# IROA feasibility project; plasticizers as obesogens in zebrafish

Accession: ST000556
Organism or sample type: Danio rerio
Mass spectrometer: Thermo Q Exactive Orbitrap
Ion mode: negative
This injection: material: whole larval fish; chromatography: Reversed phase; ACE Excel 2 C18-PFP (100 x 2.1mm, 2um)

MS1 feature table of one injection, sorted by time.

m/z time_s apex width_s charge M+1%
148.026 3 7.2e4 1 - -
165.906 3 1.0e5 1 - -
82.954 3 6.3e4 1 - -
162.982 3 4.8e4 1 - -
118.993 3 4.2e4 1 - -
90.009 3 2.9e4 2 - -
123.902 4 1.4e5 1 - -
165.041 4 1.2e5 1 - -
116.928 4 9.9e4 1 - -
125.900 4 8.5e4 1 - -
135.971 4 7.7e4 1 - -
82.040 4 2.5e4 1 - -
248.960 4 8.2e4 1 - -
472.835 4 8.1e4 1 - -
207.918 4 7.7e4 1 - -
174.865 4 7.4e4 1 - -
248.888 4 7.2e4 1 - -
394.889 4 7.1e4 1 - -
164.957 4 7.1e4 2 - -
163.929 4 4.2e4 1 - -
130.875 4 4.0e4 1 - -
316.873 4 3.5e4 1 - -
129.976 4 3.5e4 1 - -
256.920 4 3.2e4 1 - -
167.871 4 3.2e4 1 - -
124.886 4 3.0e4 1 - -
250.885 4 2.4e4 1 - -
169.868 4 2.0e4 1 - -
306.868 4 1.4e5 1 - -
145.942 4 1.3e5 1 - -
476.775 4 1.3e5 1 - -
376.850 4 1.2e5 1 - -
137.024 4 1.2e5 1 - -
318.798 4 1.2e5 1 - -
121.029 4 1.2e5 1 - -
466.817 4 1.2e5 1 - -
152.978 4 1.1e5 1 - -
404.845 4 1.0e5 1 - -
203.937 4 1.0e5 1 - -
92.919 4 1.0e5 1 - -
147.939 4 1.0e5 1 - -
335.861 4 9.5e4 1 - -
178.904 4 8.8e4 1 - -
388.874 4 8.4e4 1 - -
554.720 4 8.4e4 1 - -
148.919 4 8.2e4 1 - -
333.858 4 8.0e4 1 - -
300.832 4 7.7e4 1 - -
324.835 4 6.9e4 1 - -
194.924 4 6.5e4 1 - -
100.953 4 6.5e4 1 - -
177.900 4 6.5e4 1 - -
213.056 4 6.4e4 1 - -
340.834 4 6.1e4 1 - -
406.791 4 5.7e4 1 - -
252.829 4 5.5e4 1 - -
134.915 4 5.4e4 1 - -
212.916 4 5.4e4 1 - -
386.841 4 5.3e4 1 - -
280.868 4 5.3e4 1 - -
140.986 4 5.0e4 2 - -
99.949 4 4.6e4 1 - -
318.890 4 4.5e4 1 - -
168.876 4 4.5e4 1 - -
133.910 4 3.8e4 1 - -
325.833 4 3.3e4 1 - -
194.906 4 3.3e4 1 - -
185.934 4 3.3e4 1 - -
162.933 4 3.2e4 1 - -
340.855 4 3.0e4 1 - -
78.958 4 3.0e4 3 - -
94.917 4 2.7e4 1 - -
90.933 4 2.6e4 1 - -
141.943 4 2.5e4 1 - -
255.916 4 2.4e4 2 - -
378.849 4 2.4e4 1 - -
456.860 4 2.3e4 1 - -
159.947 4 2.1e4 1 - -
101.940 4 2.1e4 1 - -
198.894 4 2.1e4 1 - -
238.915 4 2.1e4 1 - -
264.882 4 2.0e4 1 - -
150.916 4 2.0e4 1 - -
157.931 4 1.9e4 2 - -
198.936 4 1.1e5 31 - -
125.036 4 1.1e5 1 - -
111.020 4 1.0e5 1 - -
116.035 4 7.1e4 1 - -
123.020 4 6.6e4 2 - -
152.047 4 6.1e4 1 - -
238.891 4 5.0e4 5 - -
207.931 4 4.0e4 1 - -
95.025 4 3.9e4 1 - -
128.035 4 3.0e4 10 - -
184.929 4 2.9e4 1 - -
186.933 4 2.9e4 1 - -
145.931 4 2.5e4 1 - -
160.917 5 9.2e4 1 - -
75.008 5 9.1e4 19 - -
173.926 5 9.0e4 1 - -
129.936 5 7.8e4 1 - -
114.019 5 7.3e4 2 - -
124.028 5 6.3e4 2 - -
231.932 5 5.6e4 4 - -
102.019 5 5.2e4 3 - -
157.025 5 4.5e4 2 - -
185.913 5 3.5e4 2 - -
318.871 5 2.7e4 2 - -
186.918 5 2.5e4 1 - -
178.884 5 1.2e5 2 - -
115.999 5 4.9e4 9 - -
229.915 5 4.5e4 2 - -
317.897 5 4.1e4 1 - -
199.981 5 3.4e4 4 - -
231.894 5 2.9e4 1 - -
256.901 5 2.8e4 1 - -
254.884 5 2.6e4 1 - -
168.836 5 1.9e4 1 - -
155.991 5 2.7e4 4 - -
197.807 5 1.3e5 4 - -
195.811 5 1.1e5 3 - -
305.942 5 1.9e4 3 - -
199.805 5 6.4e4 4 - -
207.836 5 3.5e4 4 - -
257.819 5 3.1e4 4 - -
205.840 6 4.3e4 4 - -
255.822 6 3.3e4 4 - -
170.941 6 3.1e4 16 - -
115.051 6 3.0e4 3 - -
154.898 6 2.3e4 2 - -
127.999 6 1.9e4 1 - -
136.932 6 3.3e4 10 - -
132.030 7 8.5e4 21 - -
82.971 7 2.7e4 10 - -
146.946 7 7.5e4 14 - -
74.961 7 1.9e4 1 - -
176.936 7 6.5e4 31 - -
80.974 7 5.8e4 15 - -
104.954 7 3.6e4 12 - -
232.915 7 1.9e4 11 - -
92.928 8 2.4e4 6 - -
103.014 8 7.1e4 30 - -
201.015 8 2.5e4 7 - -
89.075 9 1.2e5 2 - -
88.899 9 9.9e4 3 - -
88.901 9 4.8e4 2 - -
89.010 10 9.8e4 4 - -
92.025 10 1.1e5 7 - -
148.025 10 7.1e4 25 - -
88.966 10 1.2e5 5 - -
92.007 10 5.3e4 9 - -
96.960 11 5.2e4 32 - -
138.031 11 5.0e4 14 - -
88.899 11 8.1e4 2 - -
89.077 11 3.0e4 2 - -
101.007 12 2.7e4 12 - -
184.970 12 2.4e4 6 - -
137.981 12 2.0e4 12 - -
211.981 12 2.7e4 17 - -
92.025 13 9.1e4 7 - -
89.009 13 1.0e5 7 - -
100.988 14 4.4e4 10 - -
127.999 14 1.9e4 2 - -
89.075 14 1.1e5 1 - -
88.902 14 3.9e4 2 - -
88.899 15 9.7e4 1 - -
310.931 15 2.3e4 4 - -
221.941 17 2.1e4 6 - -
89.075 17 1.1e5 3 - -
88.965 17 1.1e5 6 - -
88.899 17 9.2e4 2 - -
92.007 18 6.0e4 19 - -
88.901 18 6.5e4 3 - -
100.988 19 4.6e4 10 - -
97.004 19 2.1e4 2 - -
88.965 19 1.1e5 3 - -
160.918 19 1.9e4 5 - -
88.899 20 9.0e4 1 - -
268.953 20 2.0e4 5 - -
424.921 20 3.5e4 28 - -
148.954 21 2.9e4 30 - -
312.895 21 2.4e4 6 - -
84.990 22 9.8e4 30 - -
238.878 22 1.8e4 4 - -
89.075 23 1.2e5 1 - -
118.987 23 3.1e4 28 - -
144.975 23 2.1e4 1 - -
88.966 23 9.9e4 2 - -
88.901 23 1.3e5 1 - -
102.949 24 1.9e4 1 - -
88.902 24 3.2e4 2 - -
117.986 25 8.4e4 28 - -
89.024 25 2.6e4 12 - -
231.932 26 2.4e4 1 - -
310.931 26 1.9e4 4 - -
530.880 26 1.8e4 4 - -
100.988 26 4.7e4 2 - -
186.965 27 6.6e4 30 - -
172.970 27 2.8e4 10 - -
138.965 27 2.7e4 15 - -
